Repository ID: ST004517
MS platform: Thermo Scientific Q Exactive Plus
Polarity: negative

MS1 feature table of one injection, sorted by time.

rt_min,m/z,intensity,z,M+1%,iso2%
6.27,172.098,2.8e5,1,8,-
6.27,206.082,1.6e5,1,11,-
6.28,563.141,1.8e5,1,29,-
6.29,127.077,9.8e4,-,-,-
6.31,209.082,1.9e5,1,12,-
6.32,321.146,1.6e5,1,16,-
6.33,267.088,2.0e5,1,13,-
6.33,377.136,1.7e5,1,22,-
6.35,323.135,4.1e5,1,14,3
6.36,300.099,7.3e5,1,15,1
6.36,363.095,6.8e5,1,15,2
6.37,159.066,4.5e5,-,-,-
6.38,146.966,4.8e5,-,-,-
6.38,261.578,1.3e5,2,25,-
6.38,347.125,9.9e4,1,17,-
6.38,146.061,7.6e5,1,7,-
6.38,258.039,2.5e5,1,12,-
6.38,182.082,1.9e5,-,-,-
6.38,372.214,1.8e5,1,17,-
6.38,144.046,1.4e5,-,-,-
6.38,289.976,1.0e5,1,14,9
6.40,230.140,1.8e5,1,11,-
6.42,187.007,7.9e5,1,7,5
6.43,441.198,1.4e5,1,23,-
6.43,563.292,1.2e5,1,28,-
6.44,297.065,9.8e4,-,-,-
6.45,427.234,3.0e5,1,26,-
6.45,444.224,1.1e5,1,24,-
6.46,252.034,1.2e5,-,-,-
6.47,146.966,5.2e5,-,-,-
6.47,295.076,1.1e5,1,14,-
6.48,517.251,3.1e5,1,24,-
6.48,171.067,1.8e5,1,11,-
6.48,227.129,1.4e5,1,15,-
6.49,330.204,9.8e4,1,14,-
6.50,357.215,1.2e5,1,16,-
6.51,358.199,1.6e5,1,15,-
6.52,201.114,1.6e5,1,12,-
6.54,239.093,9.1e5,1,12,-
6.54,324.130,2.1e5,1,12,12
6.54,165.056,2.1e5,1,8,-
6.54,353.101,1.8e5,1,20,-
6.54,616.233,1.2e5,1,24,-
6.54,233.043,1.1e5,1,10,-
6.54,288.109,1.1e5,1,13,-
6.54,330.193,9.9e4,1,16,-
6.55,115.077,3.9e5,1,5,-
6.56,372.214,2.0e5,1,20,-
6.58,381.192,9.8e4,1,23,-
6.59,163.040,4.1e5,-,-,-
6.60,415.188,1.2e5,1,24,-
6.61,247.119,1.4e5,-,-,-
6.61,485.224,1.3e5,1,24,-
6.65,522.167,1.1e5,1,21,-
6.69,358.199,3.3e5,1,16,3
6.69,285.171,2.0e5,1,17,-
6.69,607.319,1.2e5,1,26,8
6.70,277.156,3.6e5,1,16,-
6.70,332.162,2.0e5,1,19,-
6.70,357.215,1.4e5,1,18,-
6.70,247.155,1.2e5,-,-,-
6.71,372.214,3.2e5,1,18,-
6.71,175.098,1.3e5,1,9,-
6.71,381.116,9.6e4,-,-,-
6.73,241.108,7.7e5,1,13,-
6.74,146.966,5.3e5,-,-,-
6.75,89.025,1.1e6,-,-,-
6.76,561.277,4.5e5,1,26,6
6.76,547.298,1.7e5,1,21,-
6.77,426.179,2.9e5,1,22,-
6.77,367.161,2.2e5,1,14,-
6.77,161.046,1.6e5,1,8,-
6.77,349.093,1.2e5,1,21,-
6.77,209.082,1.1e5,1,10,-
6.77,439.147,1.0e5,1,21,-
6.77,326.136,1.3e5,1,16,-
6.79,162.056,4.6e5,1,8,-
6.79,206.082,4.3e5,1,13,-
6.79,217.108,2.3e5,1,12,-
6.79,585.326,1.2e5,1,33,-
6.81,391.097,1.1e5,1,23,-
6.81,247.155,1.0e5,1,15,-
6.83,283.028,2.3e5,1,15,5
6.83,300.193,1.5e5,1,18,-
6.84,314.209,1.1e5,1,19,-
6.87,252.034,9.4e4,1,16,-
6.88,227.129,4.9e5,1,14,-
6.88,259.145,1.5e5,1,21,-
6.88,529.250,1.4e5,-,-,-
6.89,384.141,2.3e5,1,17,-
6.89,367.151,2.0e5,1,19,5
6.89,533.130,1.0e5,1,26,-
6.89,505.212,9.7e4,1,24,-
6.90,166.059,6.3e5,-,-,-
6.92,415.161,1.2e5,1,25,-
6.92,651.345,1.1e5,1,29,-
6.95,358.199,7.6e5,1,18,2
6.98,241.899,1.4e5,-,-,-
6.99,195.066,5.8e5,1,10,-
6.99,608.314,2.5e5,1,23,-
